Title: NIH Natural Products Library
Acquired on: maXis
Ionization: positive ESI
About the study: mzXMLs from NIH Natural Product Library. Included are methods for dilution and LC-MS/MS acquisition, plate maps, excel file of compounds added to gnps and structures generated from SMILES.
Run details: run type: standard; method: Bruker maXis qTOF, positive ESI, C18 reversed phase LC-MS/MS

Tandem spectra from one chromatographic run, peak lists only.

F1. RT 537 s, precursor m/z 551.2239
main peaks [>10%]: m/z 298.3413; 299.3383; 281.2958; 311.3144; 340.6947; 506.3271; 369.2019; 144.0727; 548.4553; 370.2001; 544.9000; 197.9763; 254.2819; 245.0710

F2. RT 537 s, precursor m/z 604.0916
main peaks [>10%]: m/z 333.0641; 315.0575; 563.2708; 565.2723; 335.0579; 226.9523; 564.2734; 299.0240; 317.0517; 271.0771; 316.0538; 158.9633; 301.0166; 523.2176

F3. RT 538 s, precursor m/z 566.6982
main peaks [>10%]: m/z 226.9486; 158.9626; 564.3892; 563.3757; 317.0682; 564.6157; 465.2468; 243.9413; 508.3175; 220.7734; 227.9457; 495.5474; 533.3197; 217.0982

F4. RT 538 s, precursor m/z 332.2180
main peaks [>10%]: m/z 240.2683; 193.0608; 165.1501; 241.2706; 315.1785; 205.8435; 244.1092; 158.0938; 233.1130; 129.9868; 303.1964; 330.1390; 286.1365; 242.1572

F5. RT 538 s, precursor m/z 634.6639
main peaks [>10%]: m/z 226.9500; 158.9687; 283.2633; 305.0499; 543.4325; 418.2742; 226.7993; 564.3840; 135.0036; 598.4096; 632.3986; 163.0366; 311.2933; 162.8232

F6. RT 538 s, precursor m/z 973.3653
main peaks [>10%]: m/z 226.9496; 971.7112; 430.9239; 309.8342; 333.0919; 801.5381; 914.6792; 315.0854; 913.6772; 351.0988; 167.0894; 533.1910; 970.7422; 369.2166

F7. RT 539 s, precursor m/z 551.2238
main peaks [>10%]: m/z 129.9847; 298.3362; 266.1541; 315.1932; 482.2934; 299.3443; 548.4235; 485.3710; 370.2198; 510.2811; 99.0815; 208.9508; 98.9666; 155.1400

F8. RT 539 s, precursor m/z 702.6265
main peaks [>10%]: m/z 226.9516; 158.9669; 345.1580; 309.1450; 401.2297; 670.4624; 294.9333; 573.4567; 633.4822; 681.9537; 293.0564; 620.5745; 418.9305; 211.8869

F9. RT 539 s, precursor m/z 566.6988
main peaks [>10%]: m/z 226.9525; 158.9629; 563.3743; 564.3745; 226.9783; 296.3329; 159.0137; 196.0853; 314.9529; 563.8980; 139.1797; 282.1380; 313.2070; 375.1378

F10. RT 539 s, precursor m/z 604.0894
main peaks [>10%]: m/z 563.2681; 333.0685; 565.2629; 281.0693; 564.2656; 334.0711; 129.9858; 315.0535; 301.0177; 335.0685; 557.8788; 191.1404; 196.9949; 299.0198

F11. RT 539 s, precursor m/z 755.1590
main peaks [>10%]: m/z 711.3797; 712.3802; 710.3813; 695.3469; 713.3824
other peaks [<10%]: m/z 696.3467; 694.3477; 655.3244; 331.1410; 489.1768; 473.1480; 697.3510; 656.3250; 709.3727

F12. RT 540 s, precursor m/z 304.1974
main peaks [>10%]: m/z 212.2366; 302.1618; 264.1779; 162.0984; 302.1937; 287.1488; 244.1104; 293.2754; 256.2578; 274.1299; 287.1151; 143.0836; 215.1302; 129.9874

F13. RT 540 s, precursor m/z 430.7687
main peaks [>10%]: m/z 158.9648; 311.2955; 414.2157; 171.0209; 311.1579; 163.1467; 382.3121; 386.3778; 226.9447; 312.2907; 229.0841; 373.2679; 312.3597; 430.7667

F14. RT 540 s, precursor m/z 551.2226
main peaks [>10%]: m/z 369.2121; 298.3411; 287.1555; 481.2599; 220.8779; 227.1632; 268.2761; 135.0135; 303.1459; 344.1768; 160.0953; 297.3351; 518.3354; 299.3388

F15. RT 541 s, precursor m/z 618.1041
main peaks [>10%]: m/z 315.0558; 333.0697; 521.2210; 335.0610; 299.0250; 317.0547; 334.0711; 523.2255; 522.2328; 237.1068; 316.0621; 271.0739; 301.0320; 615.5840

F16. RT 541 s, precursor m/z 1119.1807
main peaks [>10%]: m/z 471.1029; 473.1018; 172.1156; 472.1075; 226.9492; 474.1055; 475.1049; 311.9342; 116.0526; 286.0346; 439.1637
other peaks [<10%]: m/z 447.9123; 128.1416; 397.1513

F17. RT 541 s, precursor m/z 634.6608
main peaks [>10%]: m/z 226.9515; 158.9633; 311.2948; 283.2643; 149.0730; 631.5721; 227.9500; 371.2020; 354.3344; 631.4346; 203.1748; 109.0623; 184.8826; 193.0571

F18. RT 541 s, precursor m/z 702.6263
main peaks [>10%]: m/z 226.9523; 158.9622; 669.4722; 122.0942; 645.5787; 305.0687; 361.1320; 699.5994; 151.0356; 289.0999; 669.4362; 302.2076; 211.0367; 159.9668

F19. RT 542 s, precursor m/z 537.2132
main peaks [>10%]: m/z 528.0959; 425.2086; 369.2011; 130.1600; 175.0476; 162.8623; 197.9747; 270.3079; 469.3195; 171.0055; 426.7902; 510.3238; 216.9441; 534.4403

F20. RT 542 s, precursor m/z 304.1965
main peaks [>10%]: m/z 212.2350; 221.1179; 166.0065; 214.2465; 262.1539; 170.1088; 242.2361; 205.0944; 273.1490; 272.0646

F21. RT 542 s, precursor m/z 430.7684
main peaks [>10%]: m/z 311.2931; 158.9651; 313.3175; 226.9487; 309.2697; 156.9456; 170.0724; 312.2902; 100.8530; 161.1346; 429.1741; 429.2030; 311.7061
other peaks [<10%]: m/z 315.0356

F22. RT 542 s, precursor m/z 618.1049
main peaks [>10%]: m/z 333.0674; 521.2220; 315.0552; 335.0648; 317.0565; 334.0702; 299.0218; 523.2236; 316.0668; 524.2133; 237.1093; 297.0987; 226.9550; 522.2339

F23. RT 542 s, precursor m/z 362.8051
main peaks [>10%]: m/z 158.9650; 226.9513; 287.1626; 249.1522; 361.2693; 332.1583; 345.0824; 348.1913; 268.2927; 175.9097; 160.9301
other peaks [<10%]: m/z 149.8079

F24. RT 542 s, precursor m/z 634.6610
main peaks [>10%]: m/z 226.9514; 158.9646; 243.9428; 633.0992; 631.4219; 226.8936; 281.2440; 120.9862; 371.1564; 515.2589; 364.1994; 533.1592; 310.3197; 159.9746

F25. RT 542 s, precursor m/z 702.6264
main peaks [>10%]: m/z 226.9528; 158.9610; 362.9306; 669.4600; 345.1609; 537.3845; 149.1023; 191.0056; 379.1320
other peaks [<10%]: m/z 670.4434; 617.3389; 346.1517; 228.9548; 698.9897

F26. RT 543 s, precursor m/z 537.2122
main peaks [>10%]: m/z 369.2005; 150.9771; 144.9349; 132.9910; 331.1147; 184.8910; 284.3367; 192.1652; 370.2081; 437.0025; 195.1676; 314.2591; 140.0693; 175.9547

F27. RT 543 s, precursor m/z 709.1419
main peaks [>10%]: m/z 707.4872; 694.3431; 227.9622; 705.7892; 109.9956; 173.1333; 98.9176; 217.9274; 317.0313; 129.9967; 379.8108; 461.8389; 598.2731; 687.9995

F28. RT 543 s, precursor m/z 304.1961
main peaks [>10%]: m/z 212.2408; 136.1191; 173.1124; 257.7515; 221.7814; 245.7243; 244.1326; 275.1264; 213.2366; 265.1660; 237.1307
other peaks [<10%]: m/z 212.9758

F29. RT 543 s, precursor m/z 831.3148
main peaks [>10%]: m/z 719.4774; 226.9499; 720.4637; 158.9635; 221.0766; 607.3414; 355.0676; 218.9173; 608.3459; 421.1462; 352.8984; 174.9450; 175.0708; 161.0640

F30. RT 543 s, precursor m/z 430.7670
main peaks [>10%]: m/z 311.2914; 158.9624; 226.9568; 312.2946; 137.1241; 207.0975; 172.1031; 310.8917; 155.0714; 180.9557; 293.2998; 365.1232; 368.2445; 361.8561

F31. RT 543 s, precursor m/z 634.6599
main peaks [>10%]: m/z 158.9631; 226.9525; 371.1682; 588.7399; 362.9245; 538.7051; 161.0185; 631.3881; 409.1444; 122.0944; 159.9722; 313.2755; 631.4507; 127.9759

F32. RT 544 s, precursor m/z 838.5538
main peaks [>10%]: m/z 226.9536; 362.9305; 158.9629; 430.8983; 129.9899; 377.1894; 495.4133; 172.1083; 314.8945; 134.9976; 329.2414; 208.0954; 294.9417; 339.2438

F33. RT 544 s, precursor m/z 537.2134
main peaks [>10%]: m/z 369.1979; 130.1623; 283.2770; 226.9536; 135.0414; 473.0002; 199.0009; 111.0457; 530.4174; 145.1313; 392.0559; 129.9944; 425.1963; 172.8662

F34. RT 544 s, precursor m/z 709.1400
main peaks [>10%]: m/z 707.4794; 371.1653; 226.9538; 653.3091; 242.9243; 439.1433; 631.4678; 696.3430; 693.3480; 265.9572; 583.8770; 689.9789; 695.3602; 575.7826

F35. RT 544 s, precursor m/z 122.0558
main peaks [>10%]: m/z 107.0712; 106.0637; 120.0685; 105.9567; 108.0707

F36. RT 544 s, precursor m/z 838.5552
main peaks [>10%]: m/z 226.9513; 362.9238; 294.9374; 158.9631; 430.9165
other peaks [<10%]: m/z 281.9454; 363.0722; 700.4902; 228.9624; 201.7845; 252.8762; 497.1111; 129.9853; 174.1298

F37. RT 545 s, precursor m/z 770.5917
main peaks [>10%]: m/z 226.9512; 362.9241; 158.9626; 139.1685; 263.1409; 430.9154; 261.1012; 117.0908; 566.9103
other peaks [<10%]: m/z 147.1186; 213.0105; 226.2255; 180.0037; 360.9443

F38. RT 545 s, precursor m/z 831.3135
main peaks [>10%]: m/z 607.3369; 158.9714; 242.9254; 720.4616; 719.4718; 495.2078; 357.1614; 217.0760; 829.1393; 227.9460; 765.8759; 252.8825; 373.2952; 284.9242

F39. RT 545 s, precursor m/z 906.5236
main peaks [>10%]: m/z 226.9508; 362.9227; 158.9621; 129.9853; 430.9175; 174.9423; 539.4099; 111.9180; 257.2690; 499.9373; 147.0679; 498.8994; 537.4116; 537.4490

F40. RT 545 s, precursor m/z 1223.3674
main peaks [>10%]: m/z 577.3337; 579.3367; 578.3387; 409.1453; 709.3784; 710.3796; 580.3365; 711.3817; 411.1436; 240.9578; 226.9485
other peaks [<10%]: m/z 410.1463; 712.3835; 242.9623

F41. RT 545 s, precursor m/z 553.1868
main peaks [>10%]: m/z 550.6320; 551.3600; 551.6222; 342.9671; 369.2159; 100.0730; 417.9999; 197.9830; 216.9294; 309.2723; 226.9566; 270.7891; 280.9904; 326.2973

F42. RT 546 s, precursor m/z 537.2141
main peaks [>10%]: m/z 369.2029; 129.9906; 215.0892; 319.8008; 158.9673; 489.3135; 131.9896; 535.2188; 518.1445; 159.0569; 370.1816; 429.3839; 385.1815; 483.4450

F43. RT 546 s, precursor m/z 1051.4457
main peaks [>10%]: m/z 537.3945; 538.3976; 539.3980
other peaks [<10%]: m/z 540.3918; 369.2119; 370.2133; 226.9521; 158.9673; 538.2514; 444.5311; 363.4244; 362.9433; 329.2552; 364.7916

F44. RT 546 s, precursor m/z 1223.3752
main peaks [>10%]: m/z 577.3332; 579.3326; 578.3377; 709.3757; 711.3823; 409.1465; 580.3332; 710.3805
other peaks [<10%]: m/z 411.1454; 581.3323; 242.9583; 240.9588; 410.1470; 168.9391

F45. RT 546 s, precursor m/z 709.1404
main peaks [>10%]: m/z 371.1569; 158.9658; 362.9333; 325.3090; 252.8695; 693.3421; 289.1081; 363.9330; 622.4072; 227.9438; 357.1421; 388.2029; 216.9140; 547.4747

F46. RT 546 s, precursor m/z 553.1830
main peaks [>10%]: m/z 550.6155; 551.6321; 298.3511; 551.3642; 369.2068; 487.2025; 127.0385; 254.9976; 315.1976; 245.9266; 300.3455; 135.0043; 269.9477; 545.3253

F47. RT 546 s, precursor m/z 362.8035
main peaks [>10%]: m/z 226.9530; 158.9660; 151.8806; 268.2956; 126.0556; 226.9802; 269.3104; 361.2196; 103.9178; 262.1567; 332.1288

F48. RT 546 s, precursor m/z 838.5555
main peaks [>10%]: m/z 226.9500; 158.9626; 362.9283; 430.9111; 227.9459; 294.9427; 199.1747; 192.0379; 834.5776
other peaks [<10%]: m/z 294.2577; 297.2217; 570.8733; 122.0084; 431.9154

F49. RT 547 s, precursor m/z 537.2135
main peaks [>10%]: m/z 370.2092; 369.2027; 129.9916; 372.2793; 501.4183; 226.9510; 143.0166; 196.0770; 367.2924; 128.9534; 353.1430; 506.9419; 283.2793; 297.0152

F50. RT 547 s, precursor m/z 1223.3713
main peaks [>10%]: m/z 577.3323; 579.3312; 578.3348; 709.3782; 409.1464; 710.3821; 711.3808; 580.3311; 411.1422; 240.9596
other peaks [<10%]: m/z 410.1468; 712.3831; 242.9556; 581.3356

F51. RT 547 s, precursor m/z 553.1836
main peaks [>10%]: m/z 551.4172; 550.6313; 551.3700; 551.6368; 294.9299; 546.7610; 226.9527; 313.1750; 311.2729; 129.9893; 207.0106; 299.3694; 507.4125; 425.2193

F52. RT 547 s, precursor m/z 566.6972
main peaks [>10%]: m/z 158.9620; 226.9522; 563.3716; 523.3753; 202.9246; 401.1905; 173.0723; 301.2076; 258.9275; 215.1237; 358.1838; 369.9405; 293.0497; 386.3650

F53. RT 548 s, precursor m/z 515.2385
main peaks [>10%]: m/z 143.0153; 161.0218; 116.0224; 270.9813; 364.9352; 145.0205; 123.0788; 513.3251; 107.9673; 226.9437; 240.8988; 483.8208; 231.7783; 270.0353

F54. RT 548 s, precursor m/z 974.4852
main peaks [>10%]: m/z 226.9520; 430.9131; 362.9240; 294.9387; 566.9102; 158.9669; 350.9435; 104.9915; 486.0905; 259.0908; 330.1216; 305.1861
other peaks [<10%]: m/z 554.4902; 296.9397

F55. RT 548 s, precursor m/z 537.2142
main peaks [>10%]: m/z 369.2032; 158.9664; 491.3023; 513.9219; 513.6061; 152.1397; 350.1522; 481.3786; 466.8270; 502.5847; 230.9238; 514.2885; 143.0161; 197.9759

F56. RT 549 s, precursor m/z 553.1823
main peaks [>10%]: m/z 551.6168; 550.6259; 551.3649; 298.3463; 551.3951; 226.9548; 289.2823; 299.3407; 213.0117; 227.1617; 551.6583; 129.9870; 103.9293; 484.9134

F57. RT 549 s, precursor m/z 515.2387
main peaks [>10%]: m/z 143.0127; 115.0224; 513.2780; 106.9523; 117.0080; 104.9992; 161.0298; 378.9702; 158.9606; 185.1277; 264.9175; 411.3016; 513.1788; 174.9330

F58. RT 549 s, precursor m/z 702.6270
main peaks [>10%]: m/z 226.9506; 158.9622; 362.9154; 228.9500; 430.9166; 103.9415; 617.4478; 538.2572; 669.4832; 273.1798; 157.1414
other peaks [<10%]: m/z 361.6713; 301.2375; 361.3383

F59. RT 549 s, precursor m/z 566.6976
main peaks [>10%]: m/z 158.9636; 564.3752; 226.9492; 563.3721; 159.9683; 467.1496; 298.9070; 546.6333; 226.8439; 545.6566; 227.9543; 352.8874; 362.9177
other peaks [<10%]: m/z 271.1310

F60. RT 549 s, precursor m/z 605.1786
main peaks [>10%]: m/z 537.3888; 538.3931; 539.4003; 539.3895; 265.9551
other peaks [<10%]: m/z 375.3177; 216.9864; 385.0306; 310.3099; 137.8277; 226.8199; 129.9885; 158.9630; 226.9504

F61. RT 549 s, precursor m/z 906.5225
main peaks [>10%]: m/z 226.9484; 362.9233; 430.9102; 158.9648; 432.9103; 99.1228; 303.1577; 498.8984; 705.8203; 292.9156; 705.2916; 394.2786; 566.9106; 227.9530

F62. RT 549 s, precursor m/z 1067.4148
main peaks [>10%]: m/z 553.3717; 554.3710; 555.3654; 537.3892; 551.3992; 158.9605; 313.1697; 427.1487; 334.2192; 279.1962; 159.0634; 553.5134; 556.3766; 362.9253

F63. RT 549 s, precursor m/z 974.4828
main peaks [>10%]: m/z 226.9507; 430.9052; 362.9225; 566.8982; 158.9607; 537.3786; 447.9084; 227.9513; 365.1809; 341.2527; 158.9203; 289.0251; 227.0178; 265.9681

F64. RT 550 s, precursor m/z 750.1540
main peaks [>10%]: m/z 709.3762; 711.3763; 710.3793; 693.3450; 712.3783; 695.3440
other peaks [<10%]: m/z 694.3513; 653.3146; 631.4177; 696.3439; 521.2188; 713.3796; 487.1740; 441.2895

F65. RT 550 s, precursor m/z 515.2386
main peaks [>10%]: m/z 143.0156; 115.0224; 104.9994; 107.9722; 512.3245; 513.5961; 230.9270; 116.0285; 158.9681; 226.9490; 144.0128; 308.8188; 225.9636; 148.0702

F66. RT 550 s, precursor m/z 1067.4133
main peaks [>10%]: m/z 553.3633; 554.3687; 537.3920; 552.4133; 555.3635; 226.9504; 538.3895; 313.1921; 551.3759; 553.4367; 314.1943; 556.3754; 254.8723
other peaks [<10%]: m/z 252.8713

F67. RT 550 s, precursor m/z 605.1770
main peaks [>10%]: m/z 537.3869; 538.3890; 539.3909
other peaks [<10%]: m/z 586.6608; 289.7160; 195.0577; 603.4440; 194.0639; 226.9400; 539.4543; 200.9584; 294.3551; 513.9415; 538.5625

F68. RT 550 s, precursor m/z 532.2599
main peaks [>10%]: m/z 143.0145; 133.0267; 121.0642; 226.9563; 144.0128; 172.8650; 117.0146; 104.9999; 145.0114; 161.0274; 284.3178; 529.3829; 115.0177; 158.9581

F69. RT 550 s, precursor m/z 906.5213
main peaks [>10%]: m/z 226.9481; 158.9643; 362.9244; 227.9609; 430.9182; 283.2650; 225.8021; 228.9636; 392.2026; 388.8677; 200.9527; 368.8798; 838.7836; 524.2756

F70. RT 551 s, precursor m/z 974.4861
main peaks [>10%]: m/z 226.9510; 430.9116; 362.9310; 537.3992; 498.9077; 158.9625; 203.0573; 801.5099; 294.9445; 660.8193; 797.7806; 307.8647; 252.8713; 298.9141

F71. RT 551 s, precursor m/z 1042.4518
main peaks [>10%]: m/z 226.9490; 430.9080; 362.9213; 294.9291; 158.9581; 149.0551; 329.2018; 115.0160; 227.9545; 320.8534; 295.9554; 418.8316; 527.3973; 568.8747

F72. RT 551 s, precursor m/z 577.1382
main peaks [>10%]: m/z 240.9574; 242.9603; 409.1406; 222.9461; 429.2727; 174.8147; 365.1965; 410.1645; 282.2777; 574.8382; 575.4109; 168.9362; 209.9613; 198.9406

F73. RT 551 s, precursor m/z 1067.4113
main peaks [>10%]: m/z 553.3664; 554.3684; 555.3671; 537.3880
other peaks [<10%]: m/z 538.3974; 551.4240; 320.8664; 222.9464; 226.9492; 216.9324; 381.3964; 368.1543; 242.9260; 557.3480

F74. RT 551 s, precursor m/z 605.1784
main peaks [>10%]: m/z 537.3925; 538.3939; 540.3829; 539.4043; 603.4149; 557.9627
other peaks [<10%]: m/z 372.8894; 369.2052; 158.9669; 265.9621; 330.2368; 230.9303; 100.8963; 237.1506

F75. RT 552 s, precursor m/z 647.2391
main peaks [>10%]: m/z 226.9501; 441.2878; 147.1200; 291.1149; 133.1049; 139.9860; 645.6819; 137.0067; 439.4745; 527.3431; 591.3855; 616.3616; 603.4789; 255.2890

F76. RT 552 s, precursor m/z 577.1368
main peaks [>10%]: m/z 240.9575; 242.9582; 575.4082; 410.1690; 409.1485; 558.3106; 158.9257; 170.9335; 215.7923; 133.1005; 240.9231; 423.2672; 243.9538; 158.9665

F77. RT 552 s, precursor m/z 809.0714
main peaks [>10%]: m/z 226.9465; 226.7724; 259.9079; 148.9314; 247.0316; 537.3652; 331.0945; 654.7458; 807.4890; 778.0091; 121.9661; 158.9581; 371.8870; 679.4447

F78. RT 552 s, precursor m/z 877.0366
main peaks [>10%]: m/z 537.3915; 226.9509; 158.9628; 538.4091; 537.4434; 142.1181; 539.4021; 843.5757; 710.0634; 295.0525; 358.1606; 350.8609; 841.4960; 265.9719

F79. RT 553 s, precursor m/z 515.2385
main peaks [>10%]: m/z 143.0157; 115.0221; 161.0235; 105.0002; 144.0174; 119.0212; 157.0670; 134.0412; 174.9440; 114.8718; 145.0107; 260.8908; 163.0240; 238.8856

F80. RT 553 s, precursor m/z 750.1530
main peaks [>10%]: m/z 709.3773; 710.3763; 711.3756; 712.3759; 693.3427; 694.3473
other peaks [<10%]: m/z 537.3942; 695.3507; 487.1880; 713.3760; 696.3438; 447.1486; 387.2053; 653.3145

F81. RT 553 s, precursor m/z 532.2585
main peaks [>10%]: m/z 143.0152; 144.0230; 273.1838; 226.9584; 145.0076; 144.9317; 161.0222; 383.7791; 172.8575; 497.3127; 115.0267; 260.0974; 260.1809; 530.3642

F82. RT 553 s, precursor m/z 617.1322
main peaks [>10%]: m/z 240.9586; 329.1013; 577.3267; 247.0068; 180.9426; 218.9987; 345.1545; 160.9191; 192.9802; 241.9659; 578.3298; 168.9351; 301.0795; 572.3224

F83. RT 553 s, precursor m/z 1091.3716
main peaks [>10%]: m/z 577.3293; 579.3299; 578.3353; 240.9564; 409.1484; 411.1418; 242.9551; 580.3287; 581.3354; 159.9914; 297.8764; 243.9695; 278.2666; 413.1413

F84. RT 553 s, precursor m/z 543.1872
main peaks [>10%]: m/z 162.9338; 540.3909; 234.9857; 216.9830; 146.9344; 275.0456; 146.9175; 146.0167; 403.1370; 230.0964; 190.9191; 218.9810; 231.0021; 397.0628

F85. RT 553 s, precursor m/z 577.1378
main peaks [>10%]: m/z 240.9572; 411.1414; 312.8405; 409.1371; 574.8630; 232.7730; 410.1733; 557.9536; 557.6246; 137.9356; 391.2543; 242.9441; 190.9906; 551.2979

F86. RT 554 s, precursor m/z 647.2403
main peaks [>10%]: m/z 137.0091; 226.9494; 235.0529; 601.3202; 240.7750; 121.0163; 362.9262; 171.0155; 442.3166; 158.9660; 537.3955; 626.3685; 645.6874; 435.2668

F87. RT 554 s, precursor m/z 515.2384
main peaks [>10%]: m/z 143.0164; 115.0214; 133.0289; 105.0004; 161.0274; 145.0154; 117.0194; 469.2364; 115.9754; 138.0973; 310.3049; 357.2621; 119.0194; 487.8260

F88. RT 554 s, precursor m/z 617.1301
main peaks [>10%]: m/z 240.9599; 577.3330; 329.1153; 224.9859; 330.1180; 162.9348; 168.9370; 409.1439; 216.9767; 259.0301; 224.9515; 186.9458; 579.3267; 231.0005

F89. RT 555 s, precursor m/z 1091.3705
main peaks [>10%]: m/z 577.3321; 409.1443; 578.3368; 579.3326; 240.9600; 410.1571; 581.3318; 580.3296; 411.1471; 409.2237; 572.0573; 579.4066; 397.3137; 242.9502

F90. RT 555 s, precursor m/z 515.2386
main peaks [>10%]: m/z 143.0164; 133.0319; 115.0218; 144.0202; 104.9971; 145.0170; 144.0354; 117.0215; 94.9921; 336.0900; 410.1298; 233.8801; 126.0621; 171.1377

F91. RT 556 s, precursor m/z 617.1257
main peaks [>10%]: m/z 240.9566; 329.1100; 164.9281; 409.1433; 578.3124; 259.0273; 218.9968; 577.3283; 153.0193; 579.3230; 247.0292; 331.1285; 180.9443; 179.1150
